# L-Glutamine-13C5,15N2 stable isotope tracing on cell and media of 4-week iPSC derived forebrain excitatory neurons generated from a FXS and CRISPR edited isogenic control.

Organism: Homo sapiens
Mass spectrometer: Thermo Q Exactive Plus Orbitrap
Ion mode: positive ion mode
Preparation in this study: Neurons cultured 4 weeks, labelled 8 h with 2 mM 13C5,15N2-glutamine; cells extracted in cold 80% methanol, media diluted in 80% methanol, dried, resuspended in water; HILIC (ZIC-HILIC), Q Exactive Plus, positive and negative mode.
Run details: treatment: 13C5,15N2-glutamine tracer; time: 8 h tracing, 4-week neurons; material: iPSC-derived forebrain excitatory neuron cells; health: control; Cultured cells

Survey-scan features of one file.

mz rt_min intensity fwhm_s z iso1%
88.076 0.19 3.8e6 10 - -
74.097 0.19 3.6e6 16 - -
88.076 0.39 3.7e6 12 - -
123.056 0.68 1.9e6 55 - -
104.107 0.68 1.3e6 54 - -
88.076 0.73 3.9e6 16 - -
74.097 0.73 3.7e6 17 - -
171.113 0.73 2.1e6 35 - -
114.067 0.73 1.5e6 67 - -
118.087 0.73 8.1e5 215 - -
88.076 0.95 3.8e6 7 - -
171.113 0.95 2.0e6 7 - -
88.076 1.12 3.7e6 7 - -
171.113 1.12 2.0e6 15 - -
237.196 1.14 1.1e6 55 1 14
88.076 1.17 3.7e6 9 - -
171.113 1.43 1.9e6 28 - -
123.056 1.50 1.7e6 22 - -
74.097 1.63 3.5e6 13 - -
116.144 1.70 1.3e6 42 - -
116.144 1.92 1.5e6 20 1 8
702.214 1.94 3.1e6 10 1 59
628.195 1.94 3.0e6 10 1 53
776.232 1.94 2.8e6 10 1 71
171.149 1.94 2.6e6 14 - -
371.101 1.94 2.3e6 12 1 29
850.251 1.94 2.1e6 12 1 83
554.176 1.94 1.8e6 12 1 47
924.270 1.94 1.5e6 10 1 85
223.064 1.94 1.1e6 10 - -
445.120 1.94 1.1e6 12 1 37
536.166 1.99 7.9e6 17 1 47
610.184 2.01 6.7e6 20 1 52
74.097 2.01 4.3e6 20 - -
393.286 2.01 2.4e6 10 1 23
73.077 2.01 1.6e6 7 - -
376.259 2.01 1.4e6 10 1 24
107.061 2.01 8.0e5 6 - -
684.203 2.04 3.4e6 24 1 63
130.159 2.04 2.1e6 13 - -
387.180 2.06 2.4e7 10 1 23
404.207 2.06 1.1e7 10 1 25
432.238 2.06 6.5e6 10 1 25
105.070 2.06 3.1e6 10 1 11
267.123 2.06 1.7e6 10 1 17
121.065 2.06 1.3e6 10 1 8
758.222 2.08 1.5e6 30 1 71
367.132 2.11 4.1e7 9 1 19
470.144 2.11 5.3e6 10 1 21
389.114 2.11 9.8e5 10 1 21
160.043 2.20 2.0e7 9 1 7
335.106 2.20 1.7e7 9 1 17
176.071 2.20 1.1e7 9 1 12
357.088 2.20 7.9e6 7 1 16
373.062 2.20 1.2e6 9 1 18
380.164 2.23 1.1e7 9 1 18
114.038 2.23 2.0e6 9 1 5
130.159 2.25 1.7e6 23 - -
309.127 2.30 1.6e6 9 1 17
226.180 2.32 1.8e6 7 1 15
244.191 2.32 9.9e5 7 1 15
128.954 2.37 1.1e6 9 - -
156.138 2.40 1.3e6 12 1 11
465.217 2.44 2.6e6 7 1 24
302.196 2.47 5.5e6 6 1 16
192.160 2.47 2.8e6 7 1 8
456.180 2.47 1.2e6 6 1 22
466.201 2.47 1.1e6 6 1 18
239.149 2.47 1.0e6 7 - -
528.180 2.47 8.1e5 7 1 29
573.205 2.49 1.3e7 7 1 29
160.076 2.49 2.8e6 4 - -
116.071 2.49 2.7e6 66 - -
595.187 2.49 1.7e6 7 1 30
282.114 2.49 1.0e6 9 2 29
515.170 2.52 2.6e7 19 1 25
537.151 2.52 5.9e6 22 1 25
354.145 2.52 2.5e6 13 1 19
553.125 2.54 1.2e6 22 1 31
195.123 2.54 9.3e5 17 1 10
160.076 2.59 1.4e7 7 - -
154.990 2.59 1.7e6 7 - -
114.092 2.61 2.5e6 20 - -
88.076 2.66 3.6e6 81 - -
131.118 2.66 2.3e6 254 1 8
267.145 2.66 2.0e6 22 1 13
72.081 2.66 1.2e6 59 - -
147.113 2.66 1.1e6 111 - -
160.076 2.68 1.7e7 10 1 11
130.159 2.71 1.6e6 25 - -
171.149 2.76 2.6e6 22 - -
338.146 2.76 1.1e6 26 1 14
178.123 2.85 1.7e6 42 - -
174.055 2.88 1.4e6 7 - -
171.149 2.90 2.6e6 9 - -
100.113 2.92 8.0e5 13 - -
174.055 3.04 2.9e6 14 1 11
130.159 3.04 1.5e6 13 - -
111.092 3.04 1.0e6 62 - -
100.112 3.09 8.3e5 9 - -
355.063 3.12 1.8e6 16 1 25
167.093 3.12 1.2e6 4 - -
88.076 3.16 3.8e6 24 - -
202.180 3.16 3.7e6 20 1 14
123.055 3.19 1.2e8 9 1 7
124.059 3.19 8.2e6 14 1 3
79.022 3.19 4.5e6 14 1 2
116.071 3.19 2.4e6 7 - -
171.149 3.21 2.8e6 26 - -
130.159 3.24 1.6e6 40 - -
100.113 3.24 8.6e5 37 - -
123.052 3.24 8.5e5 11 - -
123.060 3.24 8.0e5 13 - -
124.052 3.26 9.9e5 11 1 8
97.040 3.26 7.7e5 9 - -
167.093 3.28 1.7e7 9 1 8
573.205 3.28 3.5e6 17 1 27
74.097 3.33 4.1e6 88 - -
263.096 3.38 3.3e6 17 1 13
116.071 3.38 2.5e6 29 - -
88.076 3.55 3.6e6 17 - -
72.081 3.55 1.3e6 33 - -
111.092 3.57 1.0e6 33 - -
97.076 3.60 1.1e6 154 - -
171.149 3.64 3.0e6 23 - -
146.027 3.67 2.4e6 19 1 5
150.055 3.72 2.4e7 6 - -
170.081 3.74 8.5e5 14 1 10
88.076 3.79 3.8e6 33 - -
171.149 3.79 2.8e6 63 - -
168.066 3.81 4.0e7 14 1 9
150.055 3.81 3.7e7 12 1 8
74.097 3.86 3.9e6 33 - -
72.081 3.86 1.4e6 11 - -
98.072 3.86 1.0e6 276 - -
116.071 3.88 2.4e6 12 - -
111.092 3.88 1.1e6 16 - -
73.077 3.88 1.1e6 89 - -
147.113 3.88 8.3e5 16 - -
130.159 3.91 1.5e6 13 - -
112.087 3.91 8.5e5 13 1 6
150.113 4.05 2.2e6 19 - -
72.081 4.10 1.4e6 22 - -
335.106 4.12 3.0e6 29 1 18
268.104 4.15 2.8e6 17 1 11
147.113 4.15 8.3e5 6 - -
97.077 4.17 1.1e6 23 - -
116.071 4.32 2.2e6 16 - -
251.070 4.34 6.2e6 19 1 9
305.124 4.36 2.6e7 22 1 14
111.092 4.36 1.2e6 32 - -
72.081 4.36 1.2e6 11 - -
242.100 4.39 1.9e6 17 1 12
440.149 4.39 7.7e5 27 1 27
220.118 4.44 3.9e7 17 1 10
202.108 4.44 1.4e6 19 - -
100.113 4.44 9.8e5 23 - -
290.123 4.46 2.7e6 17 1 16
245.095 4.48 1.1e6 19 1 12
310.129 4.51 1.3e7 20 1 16
116.071 4.51 2.5e6 17 - -
130.159 4.51 1.6e6 14 - -
97.077 4.51 9.7e5 17 - -
74.097 4.53 4.4e6 37 - -
88.076 4.53 3.6e6 20 - -
113.108 4.53 2.2e6 131 - -
423.206 4.53 1.8e6 19 1 23
114.067 4.58 1.8e6 11 - -
111.092 4.60 1.3e6 43 - -
353.116 4.63 3.8e7 23 1 17
166.086 4.63 1.0e7 4 - -
309.127 4.63 2.5e6 24 - -
375.098 4.63 2.3e6 20 1 17
72.081 4.63 1.7e6 41 - -
160.043 4.63 1.3e6 26 - -
103.055 4.65 9.9e5 4 - -
121.084 4.67 2.5e6 4 - -
350.121 4.70 1.3e7 11 1 16
366.095 4.70 1.3e6 13 1 24
328.139 4.72 7.9e7 26 1 16
118.065 4.72 2.8e6 6 - -
91.055 4.75 9.6e5 7 - -
113.108 4.77 2.0e6 21 - -
131.118 4.77 1.7e6 28 - -
207.113 4.77 1.6e6 14 1 15
83.061 4.77 1.0e6 70 - -
166.086 4.79 2.0e8 11 1 10
120.081 4.79 1.6e8 14 1 9
103.055 4.79 1.0e7 14 1 9
144.081 4.79 5.1e6 14 1 13
118.065 4.79 4.5e6 9 1 9
172.106 4.79 2.7e6 13 - -
126.101 4.79 2.1e6 14 - -
190.086 4.79 2.0e6 14 - -
131.049 4.79 1.9e6 14 1 9
330.144 4.79 1.7e6 27 - -
208.097 4.79 1.6e6 16 1 11
167.084 4.79 1.0e6 13 - -
149.060 4.82 1.9e6 10 1 12
107.050 4.82 1.4e6 14 - -
